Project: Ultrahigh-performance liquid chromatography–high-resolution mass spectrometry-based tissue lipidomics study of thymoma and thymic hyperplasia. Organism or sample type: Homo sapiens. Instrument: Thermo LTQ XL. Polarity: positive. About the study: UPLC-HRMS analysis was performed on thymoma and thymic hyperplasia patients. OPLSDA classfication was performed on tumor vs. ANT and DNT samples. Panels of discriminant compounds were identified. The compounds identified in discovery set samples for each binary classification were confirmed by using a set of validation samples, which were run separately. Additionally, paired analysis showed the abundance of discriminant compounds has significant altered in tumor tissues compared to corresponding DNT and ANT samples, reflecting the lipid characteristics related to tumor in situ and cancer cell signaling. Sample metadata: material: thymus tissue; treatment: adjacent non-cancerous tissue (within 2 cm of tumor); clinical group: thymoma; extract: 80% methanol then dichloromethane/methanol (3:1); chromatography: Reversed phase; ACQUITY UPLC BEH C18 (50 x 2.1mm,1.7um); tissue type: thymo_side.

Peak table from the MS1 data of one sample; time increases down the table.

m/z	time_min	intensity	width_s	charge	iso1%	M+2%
965.931	16.14	3.1e3	11	-	-	-
102.533	16.16	4.0e4	7	-	-	-
102.645	16.16	2.3e4	6	-	-	-
899.706	16.16	2.3e4	7	1	58	19
1022.357	16.16	1.4e4	10	-	-	-
110.483	16.16	4.1e3	5	-	-	-
975.807	16.16	4.0e3	5	-	-	-
886.748	16.16	3.8e3	6	-	-	-
228.196	16.16	3.4e3	16	-	-	-
950.726	16.16	3.3e3	8	-	-	-
879.782	16.16	2.8e3	26	-	-	-
972.799	16.17	7.6e4	6	1	65	-
1023.358	16.17	1.8e4	7	1	84	39
915.680	16.17	1.2e4	8	1	60	-
873.692	16.17	1.0e4	8	-	-	-
912.762	16.17	7.0e3	8	1	77	-
104.976	16.17	6.7e3	4	-	-	-
175.163	16.17	6.6e3	84	-	-	-
808.724	16.17	4.9e3	15	-	-	-
429.305	16.17	4.6e3	11	-	-	-
618.198	16.17	3.5e3	11	-	-	-
776.746	16.17	3.5e3	4	-	-	-
856.720	16.19	5.0e3	19	1	76	-
1128.312	16.19	4.5e3	5	-	-	-
128.070	16.19	4.1e3	19	-	-	-
223.075	16.19	3.1e3	36	-	-	-
852.799	16.19	3.1e3	26	-	-	-
922.829	16.21	6.1e3	26	1	69	-
158.964	16.21	5.9e3	12	-	-	-
884.750	16.21	5.3e3	28	-	-	-
971.786	16.21	5.3e3	6	-	-	-
990.865	16.21	4.3e3	15	-	-	-
118.122	16.21	4.1e3	116	-	-	-
1130.310	16.21	3.4e3	8	1	63	-
783.644	16.21	3.1e3	7	-	-	-
694.668	16.21	2.8e3	7	-	-	-
116.143	16.22	5.7e4	247	-	-	-
948.855	16.22	9.5e3	9	1	63	-
802.762	16.22	8.5e3	7	1	58	-
965.854	16.22	7.1e3	11	1	31	-
